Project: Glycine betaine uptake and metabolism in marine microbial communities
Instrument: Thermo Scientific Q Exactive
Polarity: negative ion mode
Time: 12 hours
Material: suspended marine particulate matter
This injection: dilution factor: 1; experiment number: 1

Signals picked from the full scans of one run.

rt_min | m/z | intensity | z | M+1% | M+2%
14.17 | 140.0454 | 1.7e5 | - | - | -
14.17 | 94.0286 | 1.6e5 | - | - | -
14.17 | 101.0344 | 1.4e5 | - | - | -
14.17 | 129.0910 | 1.2e5 | - | - | -
14.17 | 101.0232 | 1.0e5 | - | - | -
14.19 | 162.0775 | 1.1e5 | - | - | -
14.21 | 69.0081 | 2.3e5 | - | - | -
14.21 | 96.0555 | 2.1e5 | - | - | -
14.22 | 216.9089 | 5.5e5 | - | - | -
14.22 | 98.9637 | 4.1e5 | - | - | -
14.22 | 108.0554 | 1.2e5 | - | - | -
14.24 | 90.0085 | 5.5e5 | - | - | -
14.24 | 191.0567 | 1.1e5 | - | - | -
14.27 | 60.8694 | 5.6e5 | - | - | -
14.27 | 138.0186 | 1.5e5 | - | - | -
14.27 | 141.0003 | 1.3e5 | - | - | -
14.29 | 123.9009 | 1.4e5 | - | - | -
14.29 | 114.9348 | 1.1e5 | - | - | -
14.32 | 61.9981 | 1.9e5 | - | - | -
14.34 | 60.8695 | 6.2e5 | - | - | -
14.34 | 129.0910 | 1.4e5 | - | - | -
14.35 | 189.0400 | 1.8e5 | - | - | -
14.37 | 118.0399 | 5.7e5 | - | - | -
14.37 | 116.9333 | 1.1e5 | - | - | -
14.38 | 100.0392 | 1.4e5 | - | - | -
14.38 | 246.9298 | 9.6e4 | - | - | -
14.40 | 72.0078 | 1.5e5 | - | - | -
14.43 | 60.9820 | 9.6e5 | - | - | -
14.43 | 159.0303 | 1.4e5 | - | - | -
14.43 | 171.1382 | 1.2e5 | - | - | -
14.43 | 178.0614 | 1.0e5 | - | - | -
14.43 | 98.9647 | 8.7e4 | - | - | -
14.48 | 105.9347 | 1.2e5 | - | - | -
14.48 | 108.0384 | 1.1e5 | - | - | -
14.48 | 293.1762 | 8.8e4 | - | - | -
14.48 | 147.0553 | 7.6e4 | - | - | -
14.49 | 105.0446 | 7.4e5 | - | - | -
14.49 | 130.0399 | 6.3e5 | - | - | -
14.49 | 118.0399 | 5.7e5 | - | - | -
14.49 | 175.0240 | 3.4e5 | - | - | -
14.49 | 166.0534 | 1.9e5 | - | - | -
14.49 | 156.0558 | 1.8e5 | - | - | -
14.49 | 89.0133 | 1.8e5 | - | - | -
14.49 | 204.0886 | 1.3e5 | - | - | -
14.49 | 95.9789 | 1.2e5 | - | - | -
14.49 | 112.9980 | 1.1e5 | - | - | -
14.51 | 171.0667 | 7.5e5 | - | - | -
14.53 | 237.8707 | 1.2e5 | - | - | -
14.54 | 82.0398 | 1.0e6 | - | - | -
14.54 | 82.0286 | 9.9e5 | - | - | -
14.54 | 134.0349 | 9.1e5 | - | - | -
14.54 | 121.0508 | 8.9e5 | - | - | -
14.54 | 108.0190 | 8.1e5 | - | - | -
14.54 | 159.0667 | 8.0e5 | - | - | -
14.54 | 124.0505 | 7.5e5 | - | - | -
14.54 | 157.0510 | 7.5e5 | - | - | -
14.54 | 150.0663 | 7.1e5 | - | - | -
14.54 | 133.0508 | 6.9e5 | - | - | -
14.54 | 110.0347 | 6.9e5 | - | - | -
14.54 | 107.0239 | 6.6e5 | - | - | -
14.54 | 175.0618 | 6.6e5 | - | - | -
14.54 | 186.0778 | 6.6e5 | - | - | -
14.54 | 95.0238 | 6.4e5 | - | - | -
14.54 | 123.0552 | 6.2e5 | - | - | -
14.54 | 147.0666 | 5.9e5 | - | - | -
14.54 | 111.0551 | 5.4e5 | - | - | -
14.54 | 65.9972 | 5.4e5 | - | - | -
14.54 | 162.0664 | 5.0e5 | - | - | -
14.54 | 121.0396 | 4.8e5 | - | - | -
14.54 | 125.0345 | 4.6e5 | - | - | -
14.54 | 97.0395 | 4.2e5 | - | - | -
14.54 | 67.0289 | 4.1e5 | - | - | -
14.54 | 138.0661 | 3.9e5 | - | - | -
14.54 | 202.0729 | 3.6e5 | - | - | -
14.54 | 173.0824 | 3.6e5 | - | - | -
14.54 | 111.0188 | 3.4e5 | - | - | -
14.54 | 146.0714 | 3.2e5 | - | - | -
14.54 | 76.9867 | 3.0e5 | - | - | -
14.54 | 84.0190 | 3.0e5 | - | - | -
14.54 | 96.0555 | 2.8e5 | - | - | -
14.54 | 120.0191 | 2.7e5 | - | - | -
14.54 | 137.0345 | 2.7e5 | - | - | -
14.54 | 213.0886 | 2.4e5 | - | - | -
14.54 | 166.0613 | 2.2e5 | - | - | -
14.54 | 108.0555 | 2.2e5 | - | - | -
14.54 | 119.0603 | 2.0e5 | - | - | -
14.54 | 98.0347 | 2.0e5 | - | - | -
14.54 | 162.0776 | 1.9e5 | - | - | -
14.54 | 140.0454 | 1.9e5 | - | - | -
14.54 | 113.0344 | 1.8e5 | - | - | -
14.54 | 135.0665 | 1.8e5 | - | - | -
14.54 | 138.0298 | 1.6e5 | - | - | -
14.54 | 96.0079 | 1.5e5 | - | - | -
14.54 | 115.0286 | 8.6e4 | - | - | -
14.54 | 116.9333 | 8.2e4 | - | - | -
14.56 | 117.0183 | 1.9e5 | - | - | -
14.56 | 80.0105 | 1.8e5 | - | - | -
14.56 | 206.9519 | 1.0e5 | - | - | -
14.56 | 236.8704 | 8.1e4 | - | - | -
14.57 | 60.9734 | 1.4e5 | - | - | -
14.59 | 94.0034 | 2.3e5 | - | - | -
14.59 | 161.0824 | 2.3e5 | - | - | -
14.59 | 76.9687 | 2.2e5 | - | - | -
14.59 | 135.0553 | 2.1e5 | - | - | -
14.59 | 94.0286 | 1.8e5 | - | - | -
14.59 | 227.8373 | 1.8e5 | - | - | -
14.59 | 115.0389 | 1.4e5 | - | - | -
14.59 | 72.9918 | 1.0e5 | - | - | -
14.59 | 133.9839 | 9.7e4 | - | - | -
14.61 | 61.0270 | 2.6e5 | - | - | -
14.61 | 240.8706 | 1.8e5 | - | - | -
14.61 | 176.9318 | 1.5e5 | - | - | -
14.61 | 238.8697 | 1.3e5 | - | - | -
14.61 | 188.9536 | 1.2e5 | - | - | -
14.62 | 177.0774 | 4.7e5 | - | - | -
14.62 | 198.0779 | 4.0e5 | - | - | -
14.62 | 187.0618 | 3.8e5 | - | - | -
14.62 | 119.0240 | 3.0e5 | - | - | -
14.62 | 60.9570 | 2.3e5 | - | - | -
14.62 | 225.0890 | 2.2e5 | - | - | -
14.62 | 243.0995 | 1.6e5 | - | - | -
14.62 | 199.0622 | 1.3e5 | - | - | -
14.65 | 60.8695 | 6.0e5 | - | - | -
14.65 | 101.0344 | 1.3e5 | - | - | -
14.65 | 101.0232 | 9.3e4 | - | - | -
14.67 | 174.0665 | 1.5e5 | - | - | -
14.67 | 157.0115 | 1.1e5 | - | - | -
14.69 | 60.8694 | 6.9e5 | - | - | -
14.69 | 238.9482 | 1.5e5 | - | - | -
14.69 | 95.9789 | 9.9e4 | - | - | -
14.70 | 214.9329 | 9.7e4 | - | - | -
14.72 | 61.0173 | 7.2e5 | - | - | -
14.73 | 214.0801 | 1.9e5 | - | - | -
14.73 | 80.0104 | 1.3e5 | - | - | -
14.75 | 184.0621 | 1.3e5 | - | - | -
14.77 | 280.9054 | 1.2e5 | - | - | -
14.78 | 115.0388 | 1.2e5 | - | - | -
14.78 | 116.9333 | 9.4e4 | - | - | -
14.78 | 237.1243 | 8.5e4 | - | - | -
14.80 | 103.9977 | 8.0e4 | - | - | -
14.81 | 164.0819 | 9.2e4 | - | - | -
14.81 | 174.0777 | 8.7e4 | - | - | -
14.85 | 101.0343 | 1.4e5 | - | - | -
14.85 | 171.1382 | 1.3e5 | - | - | -
14.86 | 60.8694 | 6.5e5 | - | - | -
14.86 | 243.0998 | 9.8e4 | - | - | -
14.91 | 98.9547 | 4.6e5 | - | - | -
14.91 | 136.9390 | 2.6e5 | - | - | -
14.91 | 176.9318 | 1.6e5 | - | - | -
14.91 | 157.0113 | 1.1e5 | - | - | -
14.92 | 118.0399 | 7.5e5 | - | - | -
14.92 | 130.0399 | 7.0e5 | - | - | -
14.92 | 90.0085 | 6.4e5 | - | - | -
14.92 | 94.0286 | 2.1e5 | - | - | -
14.92 | 134.0713 | 1.8e5 | - | - | -
14.92 | 110.0429 | 1.5e5 | - | - | -
14.92 | 193.0723 | 1.4e5 | - | - | -
14.94 | 105.0446 | 8.7e5 | - | - | -
14.94 | 122.0348 | 8.0e5 | - | - | -
14.94 | 121.0507 | 7.6e5 | - | - | -
14.94 | 68.0129 | 6.8e5 | - | - | -
14.94 | 82.0286 | 6.2e5 | - | - | -
14.94 | 95.0238 | 4.8e5 | - | - | -
14.94 | 189.0774 | 4.4e5 | - | - | -
14.94 | 124.0505 | 4.0e5 | - | - | -
14.94 | 138.0662 | 3.7e5 | - | - | -
14.94 | 149.0458 | 3.5e5 | - | - | -
14.94 | 160.0506 | 3.4e5 | - | - | -
14.94 | 172.0620 | 3.2e5 | - | - | -
14.94 | 116.0242 | 2.5e5 | - | - | -
14.94 | 137.0345 | 2.3e5 | - | - | -
14.94 | 201.0775 | 2.3e5 | - | - | -
14.94 | 152.0455 | 2.0e5 | - | - | -
14.94 | 139.0502 | 1.7e5 | - | - | -
14.94 | 213.0887 | 1.7e5 | - | - | -
14.94 | 161.0824 | 1.5e5 | - | - | -
14.94 | 140.0455 | 1.5e5 | - | - | -
14.94 | 179.0565 | 1.3e5 | - | - | -
14.94 | 127.0502 | 1.3e5 | - | - | -
14.96 | 99.9246 | 1.5e5 | - | - | -
14.96 | 178.0613 | 1.1e5 | - | - | -
14.97 | 60.8694 | 6.7e5 | - | - | -
14.97 | 61.0358 | 3.7e5 | - | - | -
14.99 | 120.0555 | 9.5e5 | - | - | -
14.99 | 171.0667 | 7.7e5 | - | - | -
14.99 | 157.0510 | 7.2e5 | - | - | -
14.99 | 133.0396 | 3.5e5 | - | - | -
14.99 | 173.0459 | 3.0e5 | - | - | -
14.99 | 210.0781 | 2.9e5 | - | - | -
14.99 | 146.0349 | 2.9e5 | - | - | -
14.99 | 190.0728 | 2.8e5 | - | - | -
14.99 | 158.0462 | 2.1e5 | - | - | -
14.99 | 156.0557 | 2.1e5 | - | - | -
14.99 | 200.0935 | 2.0e5 | - | - | -
14.99 | 147.0301 | 1.7e5 | - | - | -
14.99 | 227.8371 | 1.7e5 | - | - | -
14.99 | 196.0622 | 1.6e5 | - | - | -
14.99 | 211.0733 | 1.6e5 | - | - | -
14.99 | 108.0384 | 1.6e5 | - | - | -
14.99 | 63.9994 | 1.6e5 | - | - | -
